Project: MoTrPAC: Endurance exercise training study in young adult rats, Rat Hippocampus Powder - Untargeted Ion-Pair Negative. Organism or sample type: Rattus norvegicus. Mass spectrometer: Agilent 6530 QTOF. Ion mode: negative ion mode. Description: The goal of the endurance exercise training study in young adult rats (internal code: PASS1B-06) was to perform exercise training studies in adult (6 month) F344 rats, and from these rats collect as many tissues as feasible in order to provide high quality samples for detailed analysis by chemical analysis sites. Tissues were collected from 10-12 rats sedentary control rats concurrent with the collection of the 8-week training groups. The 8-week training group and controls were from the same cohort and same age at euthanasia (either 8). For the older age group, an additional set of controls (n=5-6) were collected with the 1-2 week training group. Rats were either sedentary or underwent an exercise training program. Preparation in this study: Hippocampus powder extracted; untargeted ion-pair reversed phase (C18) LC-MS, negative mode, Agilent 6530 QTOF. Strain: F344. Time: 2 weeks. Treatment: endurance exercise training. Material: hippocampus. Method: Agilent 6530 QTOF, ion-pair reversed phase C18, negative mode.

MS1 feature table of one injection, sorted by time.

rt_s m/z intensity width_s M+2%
92 1106.078 1.2e3 15 -
92 965.057 1.2e3 14 -
92 943.075 1.2e3 14 -
92 852.209 9.9e2 7 -
92 648.167 9.5e2 11 -
92 985.123 8.9e2 10 -
93 1191.173 3.9e3 11 25
93 1110.090 1.7e3 12 -
93 973.165 1.2e3 9 -
93 985.037 1.0e3 15 -
94 726.070 3.6e3 14 -
94 1088.108 2.9e3 13 -
94 1127.144 2.8e3 9 -
94 742.040 2.4e3 14 -
94 1165.095 2.3e3 12 -
94 563.068 2.2e3 14 -
94 1108.173 2.1e3 12 -
94 889.071 1.6e3 16 -
94 318.987 1.4e3 16 -
94 901.027 1.1e3 10 -
94 1094.119 1.0e3 17 -
94 802.057 1.0e3 15 -
94 649.080 1.0e3 17 -
94 824.038 8.8e2 15 -
94 1149.127 3.7e3 12 -
94 1008.108 3.1e3 13 -
94 1072.137 2.2e3 13 -
95 986.126 3.6e3 11 -
95 585.051 3.6e3 15 -
95 1169.192 3.5e3 12 -
95 460.005 3.0e3 18 -
95 883.059 2.9e3 13 -
95 1024.076 2.3e3 15 -
95 1187.081 2.1e3 14 -
95 607.034 2.0e3 11 -
95 1052.074 1.1e3 19 -
95 953.099 1.1e3 16 -
95 1042.047 1.0e3 15 -
95 926.111 8.6e2 14 -
96 905.040 2.7e3 11 -
96 1046.060 2.5e3 16 -
96 239.938 2.4e3 19 -
96 1171.110 2.0e3 13 -
96 383.098 1.8e3 9 -
96 1193.092 1.2e3 15 -
96 1084.012 1.2e3 11 -
96 618.990 1.1e3 15 -
96 963.059 1.0e3 16 -
96 705.090 8.9e2 12 -
96 1003.005 8.9e2 10 -
96 638.978 8.6e2 12 -
97 303.013 3.7e3 17 -
97 764.023 2.3e3 16 -
97 623.004 2.3e3 15 -
97 1030.088 1.8e3 15 -
97 466.014 1.6e3 13 -
97 1144.032 1.3e3 10 -
97 1126.052 1.2e3 15 -
97 1064.027 1.1e3 12 -
97 665.051 1.1e3 15 -
97 1168.100 8.6e2 13 -
98 1068.040 1.6e3 11 -
98 911.052 1.2e3 15 -
98 942.995 1.1e3 14 -
98 964.975 1.1e3 8 -
98 770.033 1.1e3 12 -
98 640.972 9.1e2 15 -
98 812.079 8.9e2 10 -
99 927.023 1.8e3 10 -
99 481.987 1.2e3 21 -
99 801.975 1.1e3 12 -
99 1105.994 1.1e3 10 -
99 1090.021 1.1e3 7 -
99 1086.009 1.0e3 9 -
99 949.003 9.4e2 13 -
99 966.977 8.8e2 12 -
99 1074.055 8.8e2 9 -
100 748.052 1.8e3 16 -
100 991.053 9.2e2 10 -
100 792.016 9.0e2 8 -
100 541.997 8.5e2 6 -
101 786.004 1.4e3 15 -
102 629.017 9.1e2 10 -
102 705.146 8.9e2 8 -
104 1051.949 3.6e3 12 -
104 1062.019 2.0e3 8 -
104 1155.975 1.9e3 9 -
104 243.063 1.8e3 8 -
104 1115.991 1.7e3 5 -
104 1061.016 1.3e3 14 -
104 1035.939 1.2e3 6 -
104 145.062 1.1e3 11 -
105 111.021 2.7e3 8 -
105 222.081 1.3e3 12 -
106 1079.939 1.1e3 14 -
107 148.044 2.5e3 11 -
107 319.078 2.4e3 6 -
108 124.008 2.9e3 16 -
108 230.047 2.7e3 9 -
108 375.134 1.5e3 6 -
108 491.013 9.2e2 5 -
108 659.042 8.9e2 7 -
109 388.036 1.2e3 13 -
109 477.064 1.1e3 8 -
109 645.998 1.1e3 10 -
109 395.061 9.5e2 7 -
109 464.020 9.4e2 6 -
110 143.992 1.5e3 10 -
110 470.038 1.4e3 11 -
110 488.009 1.4e3 10 -
110 233.022 1.3e3 6 -
110 306.033 1.2e3 12 -
110 552.042 1.2e3 10 -
110 570.014 1.1e3 11 -
110 563.993 9.2e2 13 -
110 568.017 8.8e2 10 -
111 234.975 1.0e3 19 -
111 683.960 9.6e2 8 -
112 141.018 2.7e3 8 -
112 563.999 1.5e3 9 -
112 485.003 9.9e2 8 -
112 647.996 9.1e2 6 -
113 374.993 1.2e3 14 -
114 638.974 1.5e3 23 -
114 656.953 1.3e3 11 -
114 478.989 9.5e2 5 -
114 739.963 8.9e2 15 -
114 482.984 8.8e2 18 -
115 216.854 1.6e3 34 -
115 598.959 1.3e3 6 -
115 61.989 8.8e2 5 -
116 217.003 2.2e3 11 -
116 463.012 1.7e3 19 -
116 381.010 1.3e3 20 -
116 474.970 1.2e3 16 -
116 538.998 1.2e3 22 -
116 217.033 1.2e3 7 -
116 614.936 1.1e3 11 -
119 234.957 1.9e3 12 -
119 555.014 1.0e3 6 -
120 293.052 1.9e3 8 -
120 473.024 1.3e3 6 -
120 321.020 1.2e3 7 -
120 654.970 1.1e3 7 -
120 608.930 9.2e2 5 -
120 720.983 8.6e2 7 -
121 451.040 1.5e3 8 -
121 414.979 1.4e3 10 -
121 496.981 1.3e3 10 -
121 498.983 1.2e3 11 -
121 250.972 1.1e3 6 -
121 642.998 9.4e2 12 -
122 397.007 2.7e3 11 -
122 496.974 1.3e3 10 -
122 533.034 1.2e3 9 -
122 574.955 1.1e3 13 -
122 580.983 9.9e2 6 -
122 738.966 9.8e2 6 -
123 479.007 1.8e3 8 -
123 220.009 1.6e3 13 -
123 99.926 1.5e3 21 -
123 545.015 1.2e3 19 -
123 299.006 1.2e3 9 -
123 375.022 1.0e3 5 -
123 561.004 9.3e2 10 -
124 621.003 1.5e3 27 -
124 982.986 1.2e3 5 -
124 702.993 1.0e3 9 -
124 588.962 9.2e2 9 -
125 556.972 1.9e3 19 -
125 480.986 1.3e3 12 -
125 558.968 1.3e3 20 -
129 132.924 9.8e2 8 -
130 491.132 1.5e3 10 -
130 236.003 1.3e3 4 -
130 250.952 1.2e3 11 -
130 459.112 1.1e3 10 -
131 180.067 2.2e3 9 -
131 486.219 1.8e3 6 -
131 415.148 1.6e3 8 -
131 568.225 1.5e3 6 -
131 562.208 1.1e3 7 -
131 580.162 1.0e3 6 -
131 540.108 8.9e2 13 -
132 333.144 1.4e3 7 -
132 573.137 1.3e3 6 -
132 480.202 1.2e3 12 -
132 530.188 1.1e3 8 -
132 497.152 9.9e2 8 -
132 420.057 8.8e2 5 -
132 473.062 8.8e2 8 -
132 427.101 8.6e2 7 -
133 409.129 2.0e3 8 -
134 325.043 1.5e3 7 -
134 982.989 1.2e3 10 -
134 458.103 1.1e3 13 -
135 556.973 1.8e3 6 -
135 628.049 1.2e3 15 -
135 236.004 1.2e3 7 -
136 130.945 2.6e3 29 -
136 152.029 1.2e3 12 -
136 376.099 9.2e2 13 -
137 629.053 1.0e3 7 -
138 534.085 1.4e3 16 -
138 634.063 1.0e3 14 -
139 605.160 1.7e3 21 -
139 623.132 1.6e3 22 -
139 552.055 1.3e3 20 -
139 621.126 9.2e2 6 -
139 388.051 9.0e2 14 -
139 707.125 8.9e2 7 -
139 619.116 8.6e2 11 -
140 442.262 1.9e3 7 -
140 424.137 1.8e3 7 -
140 529.176 1.7e3 20 -
140 594.081 1.2e3 14 -
140 517.138 1.2e3 10 -
140 588.111 1.2e3 8 -
140 530.196 1.1e3 12 -
140 776.206 9.6e2 10 -
140 607.289 8.9e2 6 -
141 523.156 2.4e3 21 -
141 564.182 2.4e3 7 -
141 365.169 2.1e3 10 -
141 600.250 1.9e3 9 -
141 671.323 1.9e3 8 -
141 612.203 1.9e3 7 -
141 647.184 1.9e3 11 -
141 665.303 1.8e3 9 -
141 676.231 1.7e3 10 -
141 595.340 1.6e3 4 -
141 370.079 1.4e3 9 -
141 611.179 1.3e3 13 -
141 470.055 1.2e3 28 -
141 696.123 1.2e3 10 -
141 547.151 1.1e3 9 -
141 687.162 1.1e3 15 -
141 576.154 1.1e3 8 -
141 705.130 1.1e3 22 -
141 747.307 1.0e3 5 -
141 646.178 9.9e2 9 -
141 707.115 9.6e2 9 -
141 855.368 9.4e2 6 -
141 599.143 8.9e2 5 -
142 283.165 4.0e3 7 -
142 359.150 3.4e3 8 -
142 512.226 3.3e3 7 -
142 714.245 3.2e3 6 -
142 518.245 3.2e3 7 -
142 625.202 2.9e3 12 -
142 702.294 2.8e3 8 -
142 643.173 2.8e3 9 47
142 289.184 2.6e3 7 -
142 631.219 2.5e3 10 -
142 567.190 2.4e3 8 -
142 555.235 2.1e3 8 -
142 487.089 2.0e3 11 -
142 583.300 1.7e3 5 -
142 448.195 1.6e3 6 -
142 694.205 1.5e3 10 -
142 459.124 1.4e3 13 -
142 708.311 1.4e3 8 -
142 543.201 1.4e3 9 -
142 536.057 1.3e3 14 -
142 718.258 1.2e3 5 -
142 569.184 1.1e3 8 -
142 423.082 1.1e3 7 -
142 778.276 1.1e3 8 -
142 849.354 1.1e3 5 -
142 640.168 1.1e3 4 -
142 683.273 1.1e3 5 -
142 570.141 1.0e3 6 -
142 446.067 9.8e2 20 -
142 774.107 9.7e2 7 -
142 637.238 9.5e2 7 -
142 689.293 9.4e2 4 -
142 703.092 9.1e2 10 -
142 854.175 9.1e2 6 -
143 594.231 3.0e3 9 -
143 430.224 2.8e3 9 -
143 589.318 2.7e3 6 -
143 430.077 2.7e3 11 -
143 558.164 2.4e3 8 -
143 447.173 2.4e3 12 -
143 662.187 2.3e3 8 -
143 130.088 2.3e3 7 -
143 536.218 1.8e3 8 -
143 720.268 1.8e3 6 -
143 212.091 1.7e3 25 -
143 524.266 1.5e3 8 -
143 701.093 1.4e3 9 -
143 288.077 1.3e3 22 -
143 699.113 1.2e3 19 -
143 698.118 1.1e3 8 -
143 802.270 1.1e3 5 -
143 713.223 1.0e3 7 -
143 523.055 1.0e3 10 -
143 659.141 1.0e3 7 -
143 612.048 9.0e2 14 -
143 465.149 8.5e2 7 -
144 441.153 3.1e3 12 -
144 696.275 2.7e3 7 -
144 402.159 2.6e3 12 -
144 472.126 2.5e3 14 -
144 572.100 1.7e3 14 -
144 325.065 1.7e3 18 -
144 541.130 1.6e3 14 -
144 796.247 1.6e3 7 -
144 514.075 1.5e3 14 -
144 649.192 1.5e3 9 -
144 707.203 1.5e3 10 -
144 583.153 1.4e3 4 -
144 784.298 1.3e3 7 -
144 815.261 1.3e3 8 -
144 500.126 1.3e3 8 -
144 432.073 1.3e3 9 -
144 674.143 1.2e3 7 -
144 569.092 1.2e3 11 -
144 412.113 1.0e3 8 -
144 681.141 1.0e3 12 -
144 827.220 9.6e2 7 -
144 663.150 9.6e2 10 -
144 725.181 9.6e2 10 -
144 528.068 8.8e2 13 -
145 540.042 2.0e3 10 -
145 360.998 1.7e3 13 -
145 628.042 1.4e3 21 -
145 565.184 1.3e3 9 -
145 617.112 1.2e3 13 -
145 574.096 1.2e3 11 -
145 215.064 1.1e3 8 -
145 807.172 1.1e3 9 -
145 342.987 1.1e3 9 -
145 545.048 1.0e3 9 -
146 359.003 3.6e3 16 -
146 478.142 3.5e3 12 -
146 554.128 2.3e3 17 -
146 134.047 2.1e3 13 -
146 539.130 1.2e3 7 -
146 683.122 1.2e3 9 -
146 585.102 1.2e3 6 -
146 781.120 9.9e2 24 -
147 509.114 3.1e3 11 -
147 512.080 2.5e3 12 -
147 423.034 2.1e3 13 -
147 494.109 2.1e3 8 -
147 534.073 1.9e3 10 -
147 490.095 1.6e3 14 -
147 591.114 1.6e3 8 -
147 110.025 1.4e3 9 -
147 610.059 1.2e3 18 -
147 692.059 1.1e3 15 -
147 618.061 9.2e2 7 -
147 484.162 8.6e2 10 -
148 576.108 2.4e3 15 -
148 441.007 1.8e3 19 -
148 543.050 1.7e3 12 -
148 560.146 1.6e3 14 -
148 540.100 1.5e3 8 -
148 132.924 1.3e3 19 -
148 443.004 1.1e3 8 -
149 401.051 2.1e3 15 -
149 483.056 1.4e3 7 -
149 416.016 1.3e3 15 -
149 1079.943 1.3e3 33 -
149 347.046 9.1e2 8 -
149 516.993 9.1e2 9 -
149 565.031 8.8e2 8 -
150 452.084 2.3e3 26 -
150 505.037 1.8e3 11 -
150 546.041 1.7e3 25 -
150 523.009 1.4e3 9 -
150 141.018 1.2e3 17 -
150 587.036 1.1e3 12 -
150 407.068 1.0e3 8 -
150 634.054 1.0e3 7 -
151 516.986 1.1e3 13 -
151 456.991 9.8e2 8 -
151 630.039 9.3e2 16 -
152 552.060 1.3e3 13 -
152 620.985 1.2e3 7 -
152 710.046 1.0e3 8 -
153 158.939 3.6e3 31 -
154 572.943 8.9e2 8 -
155 638.968 1.9e3 6 -
155 558.965 1.3e3 18 -
155 545.010 9.8e2 14 -
156 638.973 1.4e3 19 -
156 620.997 1.4e3 14 -
156 982.995 1.3e3 27 -
156 714.960 1.2e3 8 -
156 616.918 1.0e3 16 -
156 632.955 9.4e2 17 -
156 702.998 9.3e2 13 -
156 814.923 9.2e2 5 -
156 734.927 8.5e2 13 -
157 217.003 2.6e3 8 -
157 463.011 2.1e3 11 -
157 456.996 1.6e3 8 -
157 538.994 1.6e3 11 -
